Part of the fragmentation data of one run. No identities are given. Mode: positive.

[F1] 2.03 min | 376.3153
353.1871 ... 100,
376.3202 ... 56,
147.1146 ... 29,
319.2965 ... 20,
335.3039 ... 18,
297.1282 ... 17,
336.2129 ... 14,
319.3146 ... 13,
318.2738 ... 13,
318.2940 ... 13

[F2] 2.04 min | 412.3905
59.0625 ... 100,
149.0218 ... 76,
376.3150 ... 51,
412.3918 ... 43,
353.1847 ... 34,
353.3254 ... 15,
167.0343 ... 14,
336.2996 ... 12,
279.1611 ... 9,
395.2477 ... 5

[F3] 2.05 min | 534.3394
482.4022 ... 100,
283.1742 ... 57,
433.1516 ... 33,
534.3393 ... 30,
465.3749 ... 18,
482.3563 ... 12,
475.2670 ... 9,
377.0901 ... 5,
177.1117 ... 5,
133.0849 ... 5

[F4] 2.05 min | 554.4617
482.4037 ... 100,
433.1505 ... 95,
534.3398 ... 65,
534.2726 ... 38,
554.4595 ... 37,
283.1732 ... 32,
475.2671 ... 25,
465.3765 ... 18,
482.3571 ... 15,
377.0888 ... 15

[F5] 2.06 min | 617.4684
617.4724 ... 100,
572.4608 ... 77,
554.2578 ... 35,
482.4037 ... 31,
554.4585 ... 28,
433.1503 ... 27,
534.3398 ... 22,
572.3703 ... 20,
534.2729 ... 20,
475.2665 ... 13

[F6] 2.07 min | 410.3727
352.3219 ... 100,
59.0625 ... 94,
335.2936 ... 79,
410.3761 ... 15,
317.2816 ... 10,
135.1149 ... 7,
177.1647 ... 6,
165.1662 ... 6,
131.0818 ... 5,
133.1021 ... 4

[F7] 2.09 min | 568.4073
531.2727 ... 100,
548.3022 ... 27,
510.3536 ... 17,
119.0856 ... 13,
263.1274 ... 12,
548.3681 ... 8,
397.2013 ... 7,
133.0647 ... 7,
511.3563 ... 6,
411.1796 ... 6

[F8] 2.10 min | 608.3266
589.3254 ... 100,
576.3290 ... 25,
531.2722 ... 21,
608.3218 ... 10,
570.4529 ... 3,
397.2043 ... 3,
263.1269 ... 3,
548.3009 ... 2,
589.4377 ... 2,
411.1843 ... 1

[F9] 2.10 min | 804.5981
589.3243 ... 100,
804.6030 ... 58,
576.3309 ... 27,
531.2709 ... 22,
608.3217 ... 16,
591.3526 ... 5,
570.4564 ... 4,
133.0866 ... 3,
589.4371 ... 2,
397.2012 ... 2

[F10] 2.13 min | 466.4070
443.3334 ... 100,
433.1526 ... 15,
466.4092 ... 12,
377.0892 ... 4,
239.1474 ... 3,
321.0265 ... 2,
431.3492 ... 1,
449.3636 ... 1,
403.3581 ... 1,
335.1743 ... 1

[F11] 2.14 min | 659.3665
569.2280 ... 100,
377.0914 ... 33,
489.2152 ... 33,
433.1541 ... 22,
321.0299 ... 16,
569.4163 ... 16,
511.3553 ... 11,
129.1019 ... 11,
506.2430 ... 8,
659.3732 ... 5

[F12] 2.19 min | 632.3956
618.3772 ... 100,
618.4771 ... 69,
632.3909 ... 49,
102.1285 ... 8,
615.5181 ... 4,
299.2575 ... 4,
618.1815 ... 2,
617.4771 ... 2,
281.2456 ... 1,
531.2753 ... 1

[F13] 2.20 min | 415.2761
195.1227 ... 100,
377.3259 ... 46,
394.3525 ... 23,
331.2150 ... 14,
313.2052 ... 12,
415.2802 ... 7,
133.0858 ... 6,
151.0971 ... 4,
373.2296 ... 4,
177.1121 ... 3

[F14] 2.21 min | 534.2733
532.3362 ... 100,
473.2635 ... 56,
433.1530 ... 36,
534.2736 ... 23,
532.2767 ... 12,
377.3244 ... 9,
377.0920 ... 6,
394.3519 ... 6,
327.2881 ... 5,
195.1220 ... 4

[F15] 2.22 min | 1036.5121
531.2733 ... 100,
553.2553 ... 59,
548.2996 ... 45,
399.3083 ... 43,
1036.5048 ... 35,
489.2164 ... 12,
397.2004 ... 6,
119.0860 ... 5,
433.1547 ... 4,
506.2385 ... 4

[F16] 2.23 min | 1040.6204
510.3544 ... 100,
531.2731 ... 87,
548.2999 ... 35,
1036.5034 ... 29,
553.2540 ... 19,
1040.6204 ... 16,
399.3075 ... 10,
397.2000 ... 5,
489.2156 ... 3,
411.1777 ... 3

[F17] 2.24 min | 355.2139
301.2112 ... 100,
313.2006 ... 92,
331.2165 ... 70,
198.9884 ... 17,
241.0371 ... 11,
301.1425 ... 9,
56.9671 ... 6,
331.2390 ... 6,
295.1963 ... 3

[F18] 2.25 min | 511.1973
184.0732 ... 100,
511.1975 ... 37,
399.3084 ... 34,
492.3433 ... 24,
508.3770 ... 18,
455.1353 ... 17,
493.3492 ... 8,
355.2798 ... 8,
185.0762 ... 6,
327.2885 ... 6

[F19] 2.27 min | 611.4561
589.3254 ... 100,
531.2735 ... 36,
576.3284 ... 30,
589.4311 ... 12,
551.4348 ... 4,
397.1976 ... 4,
548.3018 ... 3,
411.1756 ... 3,
263.1288 ... 3,
576.4696 ... 2

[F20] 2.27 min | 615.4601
589.3259 ... 100,
615.4573 ... 83,
531.2721 ... 38,
576.3323 ... 29,
589.4327 ... 15,
551.4349 ... 5,
611.4187 ... 5,
580.4887 ... 4,
313.2040 ... 4,
576.4701 ... 4

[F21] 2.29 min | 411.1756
151.0955 ... 100,
149.0226 ... 37,
333.2971 ... 35,
350.3242 ... 15,
167.0324 ... 8,
133.0651 ... 5,
411.1706 ... 4,
391.2821 ... 4,
151.9081 ... 4,
332.2336 ... 4

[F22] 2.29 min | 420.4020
151.0956 ... 100,
333.3018 ... 38,
350.3318 ... 35,
149.0237 ... 30,
191.0784 ... 14,
88.1131 ... 12,
167.0277 ... 8,
369.1261 ... 7,
327.0728 ... 5,
279.1600 ... 4

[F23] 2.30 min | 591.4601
584.4719 ... 100,
591.4570 ... 39,
371.2273 ... 35,
489.2162 ... 14,
377.0913 ... 12,
433.1522 ... 7,
569.2294 ... 6,
177.1116 ... 5,
133.0856 ... 5,
321.0307 ... 4

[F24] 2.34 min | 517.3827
383.1980 ... 100,
517.3842 ... 83,
383.3304 ... 36,
237.1461 ... 17,
301.2137 ... 9,
239.1605 ... 8,
461.1827 ... 5,
323.1770 ... 4,
321.2385 ... 3,
303.2301 ... 3

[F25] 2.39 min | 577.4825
546.3522 ... 100,
487.2793 ... 48,
524.3718 ... 23,
577.4828 ... 12,
546.4032 ... 11,
532.2772 ... 11,
341.3042 ... 6,
119.0853 ... 5,
559.4694 ... 3,
120.0881 ... 3

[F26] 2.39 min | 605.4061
546.3531 ... 100,
487.2780 ... 40,
605.4017 ... 37,
577.3320 ... 31,
577.4811 ... 24,
532.2756 ... 24,
524.3691 ... 23,
546.4086 ... 8,
559.4742 ... 7,
341.3036 ... 5

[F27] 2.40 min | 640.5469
640.5494 ... 100,
546.3509 ... 79,
605.4009 ... 62,
487.2786 ... 32,
577.4801 ... 30,
577.3325 ... 29,
532.2736 ... 20,
524.3703 ... 16,
559.4733 ... 14,
279.2307 ... 12

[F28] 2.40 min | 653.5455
640.5477 ... 100,
653.5430 ... 78,
546.3506 ... 41,
640.4556 ... 37,
605.4022 ... 34,
59.0616 ... 32,
577.4787 ... 32,
577.3307 ... 17,
487.2768 ... 16,
279.2302 ... 12

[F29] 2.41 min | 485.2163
335.2907 ... 100,
352.3191 ... 53,
429.1551 ... 28,
341.2560 ... 25,
317.2865 ... 19,
401.2896 ... 16,
383.2617 ... 16,
135.1155 ... 11,
153.1173 ... 10,
149.0252 ... 10

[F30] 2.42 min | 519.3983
519.3996 ... 100,
485.2216 ... 35,
352.3159 ... 29,
239.1610 ... 24,
223.0538 ... 11,
335.3004 ... 11,
429.1552 ... 9,
425.3084 ... 9,
485.3531 ... 9,
303.2300 ... 7

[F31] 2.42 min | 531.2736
119.0853 ... 100,
531.2732 ... 74,
519.4006 ... 64,
133.0648 ... 22,
485.2197 ... 16,
239.1611 ... 16,
472.3093 ... 11,
397.1974 ... 8,
263.1255 ... 7,
429.1564 ... 7

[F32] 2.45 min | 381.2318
327.2260 ... 100,
339.2164 ... 55,
327.0728 ... 16,
152.0615 ... 14,
319.2080 ... 8,
321.2045 ... 4

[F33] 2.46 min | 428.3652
428.3673 ... 100,
327.2253 ... 65,
339.2208 ... 63,
381.2636 ... 32,
383.3263 ... 12,
321.2108 ... 11,
85.0314 ... 10,
119.0859 ... 7,
381.2305 ... 3,
153.0736 ... 3

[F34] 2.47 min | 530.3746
501.3742 ... 100,
496.4199 ... 61,
530.3765 ... 30,
283.1750 ... 29,
479.3918 ... 11,
471.3041 ... 9,
496.3438 ... 5,
452.3964 ... 3,
428.3713 ... 3,
239.1479 ... 3

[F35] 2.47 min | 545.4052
501.3752 ... 100,
545.4023 ... 74,
496.4183 ... 63,
530.3772 ... 43,
283.1746 ... 27,
471.3037 ... 22,
479.3919 ... 13,
496.3385 ... 6,
428.3709 ... 4,
452.3978 ... 4

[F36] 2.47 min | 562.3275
562.3264 ... 100,
545.4014 ... 96,
501.3760 ... 65,
496.4196 ... 43,
530.3768 ... 29,
283.1754 ... 15,
503.2520 ... 15,
471.3057 ... 15,
479.3907 ... 7,
496.3430 ... 4

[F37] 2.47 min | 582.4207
524.3706 ... 100,
562.3259 ... 50,
545.4017 ... 37,
501.3759 ... 24,
496.4201 ... 14,
530.3759 ... 12,
184.0724 ... 11,
582.4254 ... 10,
503.2519 ... 10,
471.3040 ... 6

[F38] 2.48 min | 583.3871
219.1745 ... 100,
524.3704 ... 98,
583.3846 ... 49,
562.3245 ... 34,
525.3738 ... 31,
545.4016 ... 20,
184.0731 ... 15,
501.3741 ... 13,
496.4207 ... 9,
506.3569 ... 6

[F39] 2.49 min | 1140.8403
546.3536 ... 100,
1140.8365 ... 60,
577.4822 ... 19,
595.4923 ... 11,
559.4717 ... 10,
584.4743 ... 9,
279.2319 ... 6,
435.3464 ... 4,
612.5122 ... 4,
525.3743 ... 3

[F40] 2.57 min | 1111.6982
546.3528 ... 100,
1111.7024 ... 22,
637.3043 ... 16,
581.2421 ... 12,
525.1782 ... 3,
487.2781 ... 3,
654.3312 ... 1

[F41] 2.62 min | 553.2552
553.2531 ... 100,
550.3882 ... 77,
184.0725 ... 34,
533.2775 ... 20,
532.3690 ... 7,
398.2011 ... 4,
133.0624 ... 4,
119.0840 ... 3,
399.2029 ... 3,
265.1356 ... 3

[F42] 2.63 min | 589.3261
531.2709 ... 100,
553.2540 ... 66,
576.3295 ... 52,
550.3840 ... 34,
589.3271 ... 30,
59.0631 ... 22,
263.1276 ... 18,
533.2814 ... 13,
119.0860 ... 10,
397.2011 ... 10

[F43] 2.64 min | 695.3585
695.3564 ... 100,
659.2849 ... 43,
675.2571 ... 14,
59.0627 ... 12,
637.3031 ... 5,
581.2406 ... 3,
525.1802 ... 1,
635.4522 ... 1

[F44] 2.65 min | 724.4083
724.4078 ... 100,
637.3031 ... 62,
88.1132 ... 23,
581.2406 ... 21,
695.3531 ... 14,
697.3633 ... 9,
525.1784 ... 5,
659.2838 ... 3,
393.0856 ... 1,
675.2595 ... 1

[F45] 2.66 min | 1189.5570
724.4069 ... 100,
553.2542 ... 40,
1189.5508 ... 26,
637.3036 ... 18,
581.2406 ... 6,
695.3522 ... 4,
697.3687 ... 3,
525.1779 ... 1

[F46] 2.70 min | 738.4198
738.4169 ... 100,
413.3225 ... 50,
102.1283 ... 19,
637.3029 ... 17,
391.3416 ... 15,
408.3669 ... 9,
195.1226 ... 8,
581.2410 ... 7,
525.1752 ... 2,
659.2872 ... 2

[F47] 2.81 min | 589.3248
531.2740 ... 100,
589.3263 ... 40,
576.3306 ... 34,
59.0627 ... 32,
553.2540 ... 28,
263.1270 ... 13,
397.2011 ... 10,
119.0851 ... 9,
411.1786 ... 5,
133.0642 ... 4

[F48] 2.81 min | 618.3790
299.2577 ... 100,
317.2680 ... 81,
281.2469 ... 74,
88.1126 ... 51,
531.2716 ... 51,
618.3770 ... 49,
263.2364 ... 39,
579.4943 ... 37,
589.3254 ... 31,
597.5079 ... 27

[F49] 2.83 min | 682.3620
682.3632 ... 100,
659.2866 ... 88,
637.3039 ... 33,
619.4899 ... 20,
581.2411 ... 16,
642.5635 ... 6,
525.1812 ... 4,
393.0867 ... 2,
299.2567 ... 1,
642.4699 ... 1

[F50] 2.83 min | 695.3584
682.3625 ... 100,
695.3575 ... 64,
659.2870 ... 59,
637.3033 ... 40,
581.2393 ... 19,
59.0626 ... 16,
619.4901 ... 12,
642.5656 ... 5,
525.1789 ... 4,
635.4503 ... 3

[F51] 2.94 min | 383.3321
383.3291 ... 100,
348.3498 ... 22,
263.2389 ... 18,
331.2845 ... 15,
135.1138 ... 9,
348.3296 ... 9,
299.2602 ... 9,
313.2679 ... 8,
348.2058 ... 7,
317.0379 ... 7

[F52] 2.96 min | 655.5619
510.3900 ... 100,
655.5595 ... 96,
59.0626 ... 40,
638.3051 ... 32,
508.3748 ... 24,
582.2463 ... 13,
184.0730 ... 12,
526.1844 ... 3,
581.2420 ... 2,
283.1787 ... 2

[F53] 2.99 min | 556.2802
539.2535 ... 100,
465.3889 ... 94,
466.3960 ... 57,
159.0798 ... 35,
466.3261 ... 33,
294.3143 ... 10,
373.1003 ... 9,
483.1903 ... 8,
231.0794 ... 6,
175.0153 ... 6

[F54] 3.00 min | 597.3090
539.2524 ... 100,
465.3887 ... 40,
597.3060 ... 34,
466.3928 ... 22,
556.2668 ... 20,
579.4943 ... 18,
562.4863 ... 17,
466.3289 ... 13,
556.4390 ... 12,
159.0799 ... 11

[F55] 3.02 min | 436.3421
149.0222 ... 100,
436.3466 ... 71,
407.3900 ... 48,
391.2779 ... 39,
167.0321 ... 30,
425.2781 ... 24,
425.3055 ... 19,
425.3700 ... 19,
279.1605 ... 12,
419.3527 ... 11

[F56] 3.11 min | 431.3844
367.2811 ... 100,
149.0230 ... 30,
408.3064 ... 10,
391.2945 ... 7,
250.1755 ... 6,
167.0339 ... 5,
431.3803 ... 4,
279.1615 ... 3,
164.1059 ... 3,
209.0789 ... 3

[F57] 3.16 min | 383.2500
341.2357 ... 100,
329.2406 ... 99,
359.2445 ... 60,
383.2534 ... 55,
327.2873 ... 40,
323.2247 ... 11,
345.3018 ... 9,
253.2525 ... 8,
328.0782 ... 7,
345.2144 ... 6

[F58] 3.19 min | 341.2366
327.2879 ... 100,
341.2358 ... 74,
327.0713 ... 9,
327.1937 ... 9,
152.0596 ... 8,
327.3098 ... 6,
59.0630 ... 5,
327.1064 ... 4,
59.0692 ... 4

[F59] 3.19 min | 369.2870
327.2886 ... 100,
345.2986 ... 44,
351.3077 ... 34,
369.2869 ... 27,
253.2526 ... 18,
362.3261 ... 7,
271.2613 ... 5,
341.2373 ... 3,
235.2404 ... 2,
313.3102 ... 2

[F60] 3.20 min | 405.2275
149.0225 ... 100,
327.2895 ... 87,
345.3016 ... 39,
369.2877 ... 33,
351.3074 ... 30,
391.2849 ... 15,
167.0311 ... 14,
253.2531 ... 13,
331.3168 ... 5,
405.2313 ... 5

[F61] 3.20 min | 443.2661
327.2904 ... 100,
341.2391 ... 54,
149.0222 ... 54,
345.3017 ... 49,
369.2896 ... 42,
351.3079 ... 40,
359.2436 ... 26,
443.2684 ... 21,
323.2278 ... 16,
391.2779 ... 13

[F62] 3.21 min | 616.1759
599.4645 ... 100,
220.1765 ... 21,
616.1757 ... 15,
219.1739 ... 15,
327.2911 ... 12,
341.2386 ... 9,
221.1798 ... 9,
345.2998 ... 7,
599.4012 ... 7,
369.2856 ... 6

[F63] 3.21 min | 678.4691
599.4639 ... 100,
678.4698 ... 36,
616.1748 ... 28,
327.2891 ... 15,
184.0720 ... 12,
616.3463 ... 12,
219.1738 ... 11,
220.1774 ... 11,
443.3353 ... 10,
369.2859 ... 8

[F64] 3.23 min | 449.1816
421.3638 ... 100,
413.2648 ... 75,
59.0625 ... 39,
301.1379 ... 15,
104.9885 ... 13,
367.2878 ... 12,
243.0184 ... 9,
421.2319 ... 9,
389.2609 ... 8,
147.0207 ... 7

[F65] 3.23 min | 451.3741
451.3750 ... 100,
413.2674 ... 71,
421.3640 ... 48,
367.2793 ... 25,
449.3866 ... 25,
243.0154 ... 18,
449.1811 ... 18,
421.3196 ... 17,
421.2384 ... 14,
449.2819 ... 6

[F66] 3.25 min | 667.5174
618.3276 ... 100,
602.3549 ... 96,
667.5165 ... 38,
618.4784 ... 17,
602.4825 ... 17,
451.3742 ... 13,
607.4976 ... 12,
341.2359 ... 11,
559.4744 ... 10,
359.2473 ... 8

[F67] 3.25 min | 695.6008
351.3073 ... 100,
667.5157 ... 58,
618.3297 ... 55,
602.3542 ... 54,
695.5969 ... 23,
341.2349 ... 14,
618.4764 ... 13,
602.4864 ... 11,
607.4989 ... 11,
359.2460 ... 8

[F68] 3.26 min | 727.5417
667.5168 ... 100,
351.3067 ... 67,
618.3265 ... 21,
602.3552 ... 19,
607.4970 ... 18,
443.2652 ... 16,
695.6016 ... 15,
341.2357 ... 10,
327.2195 ... 8,
359.2455 ... 5

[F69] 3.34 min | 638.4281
219.1743 ... 100,
597.3987 ... 79,
638.4249 ... 40,
59.0624 ... 24,
580.3746 ... 7,
562.4926 ... 3,
203.1410 ... 2,
593.3593 ... 2,
524.3103 ... 2,
163.1118 ... 1

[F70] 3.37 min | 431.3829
149.0231 ... 100,
391.2829 ... 65,
250.1781 ... 31,
167.0331 ... 23,
236.1615 ... 23,
431.3823 ... 22,
408.3083 ... 22,
279.1598 ... 14,
266.1735 ... 12,
209.0811 ... 10

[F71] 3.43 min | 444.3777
59.0624 ... 100,
444.3767 ... 41,
149.0232 ... 9,
384.2463 ... 8,
360.2552 ... 7,
427.3202 ... 6,
381.3693 ... 5,
359.2379 ... 4,
342.2321 ... 4,
341.2342 ... 4

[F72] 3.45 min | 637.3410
425.3220 ... 100,
367.2814 ... 58,
581.2799 ... 7,
353.1855 ... 6,
525.2120 ... 3,
165.0296 ... 2,
581.2399 ... 2,
59.0621 ... 2,
423.9615 ... 1,
367.3295 ... 1

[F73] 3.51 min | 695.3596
695.3616 ... 100,
552.4011 ... 46,
436.3376 ... 36,
391.2828 ... 35,
284.2947 ... 34,
59.0621 ... 26,
149.0229 ... 24,
383.3294 ... 23,
184.0725 ... 19,
449.3322 ... 14

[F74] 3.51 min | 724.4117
695.3624 ... 100,
552.4008 ... 37,
391.2829 ... 24,
436.3409 ... 21,
449.3381 ... 12,
284.2929 ... 11,
383.3277 ... 11,
184.0750 ... 9,
149.0224 ... 7,
88.1115 ... 7

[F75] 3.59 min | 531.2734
119.0850 ... 100,
531.2734 ... 79,
492.4004 ... 37,
429.2387 ... 29,
133.0638 ... 27,
475.2949 ... 20,
363.1715 ... 16,
307.1140 ... 16,
492.3225 ... 12,
429.3833 ... 10

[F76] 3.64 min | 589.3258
381.2956 ... 100,
423.3426 ... 73,
589.3261 ... 11,
332.2903 ... 11,
59.0616 ... 8,
381.2059 ... 2,
332.3232 ... 1,
384.1715 ... 1,
381.2432 ... 1

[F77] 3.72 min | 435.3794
149.0230 ... 100,
391.2841 ... 37,
435.3801 ... 22,
167.0329 ... 16,
341.3037 ... 16,
279.1589 ... 12,
191.0706 ... 12,
359.3163 ... 11,
209.0806 ... 10,
365.3242 ... 9

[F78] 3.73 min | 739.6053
381.2961 ... 100,
391.2819 ... 43,
436.3410 ... 40,
449.3353 ... 22,
739.6071 ... 13,
149.0225 ... 11,
435.3844 ... 7,
279.1581 ... 5,
413.2676 ... 5,
167.0329 ... 5

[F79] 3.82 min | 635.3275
635.3241 ... 100,
579.2618 ... 22,
523.1989 ... 18,
467.1364 ... 8,
219.1736 ... 7,
59.0626 ... 4,
163.1113 ... 4,
279.1126 ... 2,
361.0955 ... 2,
223.0515 ... 2

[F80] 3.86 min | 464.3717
464.3698 ... 100,
447.2854 ... 64,
74.0977 ... 38,
165.0906 ... 36,
171.1376 ... 25,
423.3204 ... 23,
429.3732 ... 12,
181.0237 ... 11,
447.3823 ... 6,
149.0224 ... 6

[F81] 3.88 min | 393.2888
310.3098 ... 100,
149.0226 ... 27,
150.0261 ... 27,
151.0277 ... 16,
393.2906 ... 10,
167.0324 ... 5,
168.0383 ... 4,
169.0376 ... 3,
281.1651 ... 2,
348.3283 ... 2

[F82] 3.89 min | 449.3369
59.0625 ... 100,
310.3105 ... 52,
449.3371 ... 21,
149.0231 ... 17,
150.0258 ... 15,
393.2929 ... 12,
151.0272 ... 8,
167.0330 ... 3,
168.0372 ... 3,
169.0372 ... 2

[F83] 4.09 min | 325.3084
88.1108 ... 100,
149.1313 ... 89,
226.1782 ... 73,
325.3068 ... 35,
139.0194 ... 34,
139.1114 ... 34,
127.0849 ... 33,
241.1201 ... 30,
155.0820 ... 24,
280.0886 ... 16

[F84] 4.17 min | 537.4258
59.0632 ... 100,
537.4184 ... 68,
146.1561 ... 4,
57.0709 ... 3

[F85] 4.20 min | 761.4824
579.4587 ... 100,
571.3966 ... 43,
219.1739 ... 40,
761.4821 ... 32,
562.4911 ... 4,
561.4866 ... 4,
744.4620 ... 3,
179.1060 ... 3,
184.0729 ... 2,
544.4796 ... 2

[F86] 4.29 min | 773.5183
766.4162 ... 100,
773.5157 ... 53,
750.4434 ... 43,
559.4703 ... 5,
576.4941 ... 2,
279.2311 ... 2,
532.2764 ... 1,
219.1740 ... 1

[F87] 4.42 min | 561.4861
312.3262 ... 100,
350.3418 ... 94,
561.4876 ... 57,
324.3260 ... 49,
279.0907 ... 5,
324.1962 ... 4,
350.2168 ... 4,
324.2691 ... 3,
350.1711 ... 3,
449.3639 ... 2

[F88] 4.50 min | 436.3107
149.0227 ... 100,
338.3415 ... 95,
391.2832 ... 64,
340.3495 ... 42,
436.3105 ... 20,
167.0334 ... 18,
321.3146 ... 14,
394.2992 ... 12,
279.1585 ... 12,
323.3233 ... 7

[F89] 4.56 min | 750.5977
413.2669 ... 100,
360.3244 ... 83,
750.5999 ... 15,
697.6567 ... 9,
301.1410 ... 1

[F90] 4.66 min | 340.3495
338.3414 ... 100,
321.3152 ... 15,
340.3539 ... 14,
303.3056 ... 9,
135.1166 ... 2,
149.1323 ... 2,
323.3205 ... 1,
284.2945 ... 1,
296.3317 ... 1,
282.2776 ... 1

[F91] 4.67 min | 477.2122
360.3240 ... 100,
417.1595 ... 76,
338.3422 ... 61,
335.1776 ... 43,
361.0963 ... 28,
279.1144 ... 24,
340.3537 ... 14,
271.2053 ... 13,
223.0510 ... 12,
305.0359 ... 10

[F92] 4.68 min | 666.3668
666.3672 ... 100,
621.3094 ... 80,
643.2921 ... 57,
509.1853 ... 7,
565.2465 ... 6,
453.1216 ... 2,
335.1766 ... 1,
433.1515 ... 1,
271.2050 ... 1,
279.1144 ... 1

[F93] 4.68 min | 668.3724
621.3112 ... 100,
666.3685 ... 70,
668.3750 ... 20,
509.1837 ... 14,
643.2906 ... 13,
623.3166 ... 11,
565.2477 ... 9,
453.1228 ... 4,
433.1530 ... 3,
335.1783 ... 3

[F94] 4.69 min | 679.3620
679.3625 ... 100,
338.3416 ... 22,
59.0630 ... 12,
621.3082 ... 9,
675.6738 ... 9,
666.3652 ... 7,
668.3730 ... 4,
675.5338 ... 3,
623.3145 ... 3,
321.3156 ... 3

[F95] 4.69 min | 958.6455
621.3076 ... 100,
958.6419 ... 63,
679.3617 ... 10,
565.2466 ... 9,
509.1842 ... 6,
335.1760 ... 2,
338.3408 ... 1,
694.3954 ... 1

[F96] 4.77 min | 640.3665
623.3137 ... 100,
511.1909 ... 23,
567.2534 ... 22,
510.1880 ... 12,
622.3126 ... 6,
566.2503 ... 5,
455.1283 ... 4,
509.1832 ... 4,
454.1255 ... 4,
621.3105 ... 3

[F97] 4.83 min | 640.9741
624.3186 ... 100,
623.3149 ... 29,
511.1896 ... 12,
512.1926 ... 12,
568.2552 ... 11,
567.2521 ... 7,
510.1877 ... 4,
455.1277 ... 3,
456.1305 ... 2,
337.1823 ... 2

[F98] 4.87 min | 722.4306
722.4294 ... 100,
621.3091 ... 21,
102.1288 ... 15,
719.5670 ... 14,
719.2748 ... 4,
184.0729 ... 2,
509.1837 ... 2,
565.2471 ... 1,
453.1219 ... 1,
720.1238 ... 1

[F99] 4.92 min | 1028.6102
621.3099 ... 100,
638.3364 ... 38,
710.4196 ... 18,
1028.6105 ... 12,
565.2464 ... 6,
643.2897 ... 5,
391.2835 ... 3,
509.1837 ... 3,
681.3663 ... 2

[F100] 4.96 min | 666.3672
666.3683 ... 100,
621.3107 ... 96,
509.1855 ... 20,
565.2476 ... 12,
453.1230 ... 6,
279.1138 ... 3,
335.1768 ... 3,
223.0518 ... 2,
433.1537 ... 2,
271.2053 ... 2

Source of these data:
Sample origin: Homo sapiens
Study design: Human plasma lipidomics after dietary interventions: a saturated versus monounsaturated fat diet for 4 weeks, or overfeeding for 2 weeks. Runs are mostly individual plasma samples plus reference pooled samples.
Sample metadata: material: plasma
Study: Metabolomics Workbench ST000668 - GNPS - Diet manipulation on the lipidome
